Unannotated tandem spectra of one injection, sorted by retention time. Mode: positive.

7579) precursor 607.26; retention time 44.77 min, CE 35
strong (>30%): 606.94

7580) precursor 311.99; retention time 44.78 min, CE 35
strong (>30%): 293.85 294.82
medium (5-30%): 173.97 194.96 244.10 274.79 275.96 277.01 277.81 290.05

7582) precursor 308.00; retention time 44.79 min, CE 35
strong (>30%): 263.95 265.02 279.99 285.20 297.74
medium (5-30%): 222.97 224.88 299.11 305.74

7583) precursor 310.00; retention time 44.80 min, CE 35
strong (>30%): 282.03 289.11 291.05 291.94
medium (5-30%): 211.84 213.81 241.91 268.78 282.84 292.90 301.05
weak (<5%): 289.83

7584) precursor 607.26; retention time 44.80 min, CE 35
strong (>30%): 606.92

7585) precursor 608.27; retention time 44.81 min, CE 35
strong (>30%): 608.08
weak (<5%): 396.91 576.85

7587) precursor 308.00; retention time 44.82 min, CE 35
strong (>30%): 249.84 266.75 289.77
medium (5-30%): 272.76

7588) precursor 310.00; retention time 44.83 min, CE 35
strong (>30%): 268.76 292.18
medium (5-30%): 187.78 263.87 281.89 293.05
weak (<5%): 206.88 207.95

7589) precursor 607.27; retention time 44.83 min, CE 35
strong (>30%): 606.93

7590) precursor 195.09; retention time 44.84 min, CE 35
strong (>30%): 194.59

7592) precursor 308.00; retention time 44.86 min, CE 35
strong (>30%): 286.89
medium (5-30%): 229.85 243.83 291.26 296.76 305.88

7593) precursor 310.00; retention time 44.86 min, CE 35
strong (>30%): 251.80 263.86 267.74
medium (5-30%): 139.86 168.94 198.84 227.81 249.90 268.71 294.21

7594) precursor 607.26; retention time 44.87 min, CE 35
strong (>30%): 606.89

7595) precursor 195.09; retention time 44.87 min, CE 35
strong (>30%): 194.61

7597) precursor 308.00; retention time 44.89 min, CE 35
strong (>30%): 249.93 266.73 272.01 290.81
medium (5-30%): 280.89 287.06

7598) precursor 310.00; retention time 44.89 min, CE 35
strong (>30%): 291.72
medium (5-30%): 183.78 251.86 273.98
weak (<5%): 281.79

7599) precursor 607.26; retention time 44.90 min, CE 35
strong (>30%): 606.89

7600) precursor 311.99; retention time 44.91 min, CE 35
strong (>30%): 266.15 291.82 293.69
medium (5-30%): 157.13 184.06 209.88 213.86 245.81 247.75 252.98 266.86 270.32 275.71 298.05 303.27

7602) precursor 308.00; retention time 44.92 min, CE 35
strong (>30%): 289.68 290.70
medium (5-30%): 266.72 279.89

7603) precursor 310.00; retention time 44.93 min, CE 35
strong (>30%): 309.62
weak (<5%): 198.98 199.88 238.73 251.75 263.84 265.97 291.71 293.20

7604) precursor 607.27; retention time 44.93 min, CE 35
strong (>30%): 606.91

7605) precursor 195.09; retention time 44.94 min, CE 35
strong (>30%): 194.62

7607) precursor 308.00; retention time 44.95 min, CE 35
strong (>30%): 148.91 152.82 248.85 262.15 271.72 279.35

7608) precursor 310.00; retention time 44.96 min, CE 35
strong (>30%): 185.95 283.87 291.94
medium (5-30%): 196.92 251.89 263.89 273.76 282.30 307.12

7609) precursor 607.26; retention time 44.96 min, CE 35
strong (>30%): 606.89

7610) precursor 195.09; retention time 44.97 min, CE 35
strong (>30%): 194.63

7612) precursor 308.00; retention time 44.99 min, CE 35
strong (>30%): 279.70 289.87 290.74
medium (5-30%): 230.93 248.75 262.15

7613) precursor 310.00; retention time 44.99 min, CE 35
strong (>30%): 291.71 292.75
medium (5-30%): 222.02 237.74 267.71 274.05

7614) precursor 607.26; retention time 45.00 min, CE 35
strong (>30%): 606.85

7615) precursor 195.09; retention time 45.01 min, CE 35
strong (>30%): 194.66

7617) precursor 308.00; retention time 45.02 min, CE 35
strong (>30%): 280.82 289.76
medium (5-30%): 219.99 248.82 284.99

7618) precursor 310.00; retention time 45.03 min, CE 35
strong (>30%): 251.94 281.71 291.77 292.78
medium (5-30%): 168.80 250.91 263.84 265.78 291.06 295.87 301.30

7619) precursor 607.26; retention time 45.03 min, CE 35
strong (>30%): 606.90

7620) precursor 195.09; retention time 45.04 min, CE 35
strong (>30%): 194.62

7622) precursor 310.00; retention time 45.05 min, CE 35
strong (>30%): 309.61
weak (<5%): 263.88 278.88 281.72 283.94 289.97 290.99 291.91 292.69 293.86

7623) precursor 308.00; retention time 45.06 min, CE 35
strong (>30%): 279.78

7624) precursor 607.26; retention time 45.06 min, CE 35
strong (>30%): 606.93

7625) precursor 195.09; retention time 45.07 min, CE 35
strong (>30%): 136.12

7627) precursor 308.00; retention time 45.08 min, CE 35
strong (>30%): 272.87 289.85 290.69
medium (5-30%): 215.93 272.04

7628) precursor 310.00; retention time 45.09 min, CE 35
strong (>30%): 282.27 291.83
medium (5-30%): 231.95 249.77 274.82 280.97 292.81
weak (<5%): 138.84

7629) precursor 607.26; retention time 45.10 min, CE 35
strong (>30%): 606.90

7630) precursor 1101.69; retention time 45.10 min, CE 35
strong (>30%): 664.94 665.89 1044.00 1084.15
medium (5-30%): 484.90 485.80 607.94 646.91 647.94 859.82 891.47 892.26 892.99 1043.38 1085.28 1102.08

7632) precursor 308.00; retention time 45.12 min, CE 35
strong (>30%): 249.84 266.80 271.86 279.84 281.80

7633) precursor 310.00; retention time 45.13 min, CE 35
strong (>30%): 251.77 281.72 291.87 293.03
medium (5-30%): 163.86 168.84 249.75

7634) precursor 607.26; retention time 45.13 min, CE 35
strong (>30%): 606.91

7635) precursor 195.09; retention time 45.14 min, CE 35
strong (>30%): 194.60

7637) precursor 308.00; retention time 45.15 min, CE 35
strong (>30%): 212.78 279.72 291.24
medium (5-30%): 266.73

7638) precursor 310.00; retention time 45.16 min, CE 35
strong (>30%): 263.86 267.74 268.70 282.85 291.84
medium (5-30%): 125.84 259.94 264.77 278.75 281.71 287.25 289.96

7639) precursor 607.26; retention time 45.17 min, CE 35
strong (>30%): 606.93

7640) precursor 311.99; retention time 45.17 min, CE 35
strong (>30%): 251.81 266.29 283.69 294.80 301.84
medium (5-30%): 165.81 173.92 251.05

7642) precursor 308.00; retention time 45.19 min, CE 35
strong (>30%): 265.86 279.74 289.74
medium (5-30%): 251.02 280.74 287.34 291.06
weak (<5%): 249.06

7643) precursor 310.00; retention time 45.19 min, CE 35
strong (>30%): 291.72
medium (5-30%): 263.81 268.82 273.73 281.78 288.09

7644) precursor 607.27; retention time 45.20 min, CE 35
strong (>30%): 606.87

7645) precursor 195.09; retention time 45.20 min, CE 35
strong (>30%): 194.61

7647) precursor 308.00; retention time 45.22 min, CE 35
strong (>30%): 265.97 289.69
medium (5-30%): 265.19 271.01 280.11 290.71

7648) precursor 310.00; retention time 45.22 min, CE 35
strong (>30%): 291.90 300.25
medium (5-30%): 225.95 251.74 264.77 265.84 282.83

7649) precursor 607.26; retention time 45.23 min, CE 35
strong (>30%): 606.88

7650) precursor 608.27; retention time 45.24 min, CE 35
strong (>30%): 608.17
weak (<5%): 396.99 576.87

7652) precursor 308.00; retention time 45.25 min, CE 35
strong (>30%): 307.61
weak (<5%): 124.84 237.98 266.80 289.99 290.92

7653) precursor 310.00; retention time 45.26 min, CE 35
strong (>30%): 263.71 281.79 292.82
medium (5-30%): 264.91 282.75 286.69

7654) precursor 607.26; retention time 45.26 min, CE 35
strong (>30%): 606.91

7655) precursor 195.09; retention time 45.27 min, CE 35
strong (>30%): 194.62

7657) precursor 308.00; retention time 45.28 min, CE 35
strong (>30%): 167.94 248.75

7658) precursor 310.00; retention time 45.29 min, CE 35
strong (>30%): 281.83 291.84 292.83
medium (5-30%): 249.74 263.79 282.72

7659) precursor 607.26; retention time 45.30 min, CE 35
strong (>30%): 606.87

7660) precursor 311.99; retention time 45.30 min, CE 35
strong (>30%): 311.60
weak (<5%): 194.86 233.79 252.31 282.09 290.72 293.70 294.84 309.37

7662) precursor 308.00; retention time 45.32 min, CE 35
strong (>30%): 272.24 272.84 287.27 289.78
medium (5-30%): 195.87 211.79 279.69 281.87 305.71

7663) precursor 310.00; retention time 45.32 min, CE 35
strong (>30%): 263.77 267.78 279.71 291.01 291.83 292.95
medium (5-30%): 150.86 226.97 245.83 252.07 268.86 274.88 281.76

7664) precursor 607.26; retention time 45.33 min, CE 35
strong (>30%): 606.93

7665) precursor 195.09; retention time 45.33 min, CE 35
strong (>30%): 194.65

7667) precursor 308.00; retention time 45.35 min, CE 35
strong (>30%): 307.61
weak (<5%): 266.77 288.76 289.78 290.85

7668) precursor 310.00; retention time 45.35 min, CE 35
strong (>30%): 273.99 292.78
medium (5-30%): 251.73 263.79 278.79

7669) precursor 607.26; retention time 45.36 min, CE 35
strong (>30%): 606.94

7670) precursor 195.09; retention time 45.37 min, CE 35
strong (>30%): 194.58

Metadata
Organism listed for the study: Solanum lycopersicum
Instrument: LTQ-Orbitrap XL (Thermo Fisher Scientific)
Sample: organism: Solanum lycopersicum; cultivar: Micro-Tom; tissue: fruit; dev stage: stage 1 fruit; ecotype: Micro-Tom
Dataset: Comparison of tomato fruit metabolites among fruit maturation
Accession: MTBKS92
